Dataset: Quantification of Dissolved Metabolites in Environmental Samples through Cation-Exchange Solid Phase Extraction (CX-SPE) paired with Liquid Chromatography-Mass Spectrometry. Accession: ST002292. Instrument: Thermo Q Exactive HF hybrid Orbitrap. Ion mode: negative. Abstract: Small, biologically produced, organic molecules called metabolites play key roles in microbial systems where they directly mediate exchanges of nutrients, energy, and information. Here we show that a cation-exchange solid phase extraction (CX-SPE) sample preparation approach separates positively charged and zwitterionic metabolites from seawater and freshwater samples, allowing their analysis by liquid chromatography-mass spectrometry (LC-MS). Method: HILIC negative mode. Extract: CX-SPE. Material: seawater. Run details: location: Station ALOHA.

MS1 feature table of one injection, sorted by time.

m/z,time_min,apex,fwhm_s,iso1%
279.063,1.39,5.7e4,4,-
353.176,1.39,5.7e4,6,-
267.063,1.39,5.4e4,4,-
253.047,1.40,1.2e5,7,-
463.123,1.40,1.1e5,9,-
365.053,1.40,1.1e5,7,-
359.097,1.40,9.5e4,8,-
242.006,1.40,7.7e4,4,-
331.102,1.40,5.9e4,7,-
279.160,1.42,1.6e5,17,-
261.052,1.42,8.2e4,6,-
219.077,1.42,8.1e4,5,-
276.088,1.42,6.7e4,6,-
381.081,1.42,5.0e4,5,-
265.160,1.43,3.0e5,9,-
315.161,1.43,2.4e5,15,-
302.042,1.43,1.7e5,7,-
239.129,1.43,1.6e5,13,-
208.098,1.43,1.5e5,12,-
168.989,1.43,1.3e5,4,-
195.139,1.43,1.0e5,8,-
275.032,1.43,9.8e4,6,-
354.118,1.43,7.9e4,9,-
315.197,1.43,6.2e4,5,-
317.086,1.43,5.9e4,6,-
262.073,1.43,5.3e4,4,-
395.064,1.43,5.2e4,7,-
207.139,1.45,3.8e5,8,-
275.129,1.45,2.7e5,20,-
225.052,1.45,2.5e5,8,-
298.072,1.45,2.5e5,8,-
289.109,1.45,2.5e5,19,-
247.138,1.45,2.3e5,7,-
221.155,1.45,2.1e5,14,-
287.093,1.45,2.0e5,20,-
331.065,1.45,1.7e5,15,-
208.147,1.45,1.7e5,7,-
309.171,1.45,1.6e5,12,-
325.145,1.45,1.4e5,16,-
329.176,1.45,1.4e5,20,-
343.102,1.45,1.3e5,9,-
341.176,1.45,1.1e5,11,-
361.078,1.45,1.0e5,8,-
241.010,1.45,1.0e5,7,-
339.125,1.45,1.0e5,7,-
197.154,1.45,9.9e4,11,-
341.086,1.45,8.6e4,8,-
301.072,1.45,6.1e4,5,-
335.151,1.45,5.5e4,7,-
301.145,1.47,3.5e5,14,-
275.093,1.47,2.9e5,19,-
313.145,1.47,2.7e5,16,-
208.000,1.47,2.6e5,7,-
301.109,1.47,2.6e5,19,-
257.155,1.47,2.5e5,9,-
248.080,1.47,2.0e5,13,-
343.065,1.47,2.0e5,8,-
303.070,1.47,1.9e5,8,-
317.176,1.47,1.8e5,22,-
327.125,1.47,1.7e5,20,-
301.181,1.47,1.6e5,14,-
325.109,1.47,1.5e5,11,-
236.106,1.47,1.4e5,9,-
357.081,1.47,1.3e5,9,-
319.065,1.47,1.1e5,8,-
306.114,1.47,1.1e5,6,-
247.036,1.47,1.0e5,7,-
255.070,1.47,9.8e4,8,-
361.112,1.47,9.0e4,8,-
269.140,1.47,6.6e4,8,-
191.046,1.48,3.7e5,7,-
233.082,1.48,3.6e5,20,-
147.067,1.48,3.3e5,8,-
299.129,1.48,3.3e5,16,20
287.166,1.48,3.0e5,13,-
289.055,1.48,2.9e5,8,-
243.139,1.48,2.9e5,11,-
281.082,1.48,2.9e5,10,-
295.098,1.48,2.8e5,12,-
317.140,1.48,2.3e5,22,-
235.061,1.48,2.2e5,8,-
311.130,1.48,2.1e5,17,-
341.140,1.48,1.8e5,16,-
299.166,1.48,1.6e5,17,-
299.093,1.48,1.5e5,20,-
233.155,1.48,1.4e5,16,-
327.161,1.48,1.4e5,18,-
297.152,1.48,1.4e5,22,-
225.150,1.48,1.3e5,12,-
285.078,1.48,1.2e5,12,-
313.182,1.48,1.2e5,7,-
357.045,1.48,1.1e5,7,-
307.065,1.48,1.1e5,9,-
355.156,1.48,1.0e5,14,-
119.024,1.48,9.5e4,20,-
465.138,1.48,8.8e4,9,-
345.045,1.48,8.7e4,6,-
307.156,1.48,8.6e4,9,-
307.135,1.48,7.9e4,8,-
169.061,1.48,7.6e4,5,-
